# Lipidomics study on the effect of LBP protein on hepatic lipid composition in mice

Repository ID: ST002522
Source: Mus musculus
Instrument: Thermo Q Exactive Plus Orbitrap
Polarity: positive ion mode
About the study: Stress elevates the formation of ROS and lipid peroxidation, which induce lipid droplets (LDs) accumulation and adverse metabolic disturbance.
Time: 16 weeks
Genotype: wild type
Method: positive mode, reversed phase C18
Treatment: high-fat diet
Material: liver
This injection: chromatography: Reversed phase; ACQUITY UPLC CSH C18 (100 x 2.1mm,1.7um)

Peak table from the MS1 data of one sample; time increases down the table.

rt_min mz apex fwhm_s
1.77 485.2897 4.0e5 9
1.77 467.2790 2.6e5 11
1.77 599.3223 2.5e5 11
1.77 257.1394 1.3e5 31
1.77 207.1388 1.1e5 16
1.77 526.4340 9.2e4 15
1.80 314.2787 9.6e4 20
1.80 572.4917 8.8e4 8
1.80 268.2000 7.6e4 12
1.82 608.3154 6.8e5 12
1.82 320.2573 6.2e5 12
1.82 342.3117 1.3e5 11
1.82 507.2718 1.2e5 9
1.82 522.2592 1.1e5 12
1.82 630.3104 8.4e4 8
1.82 399.3276 8.2e4 22
1.82 476.3602 7.4e4 16
1.82 230.1401 7.3e4 14
1.84 592.3405 7.3e5 12
1.84 508.3424 6.2e5 15
1.84 636.3284 1.3e5 11
1.84 324.2910 1.3e5 15
1.86 342.3012 7.9e4 14
1.89 282.2803 7.1e5 12
1.89 300.2909 5.5e5 12
1.89 220.9356 1.3e5 19
1.89 318.3171 1.1e5 10
1.89 418.3909 8.5e4 5
1.89 332.9494 7.4e4 11
1.91 528.3110 6.8e5 15
1.93 550.2930 9.5e4 11
1.93 368.2213 9.1e4 10
1.95 374.3644 2.3e5 9
1.98 330.3380 7.1e5 9
1.98 260.2385 2.5e5 8
1.98 718.4332 8.7e4 7
1.98 284.3325 8.6e4 7
1.98 570.4599 8.4e4 11
2.00 253.1445 7.9e4 15
2.02 572.3735 7.1e5 12
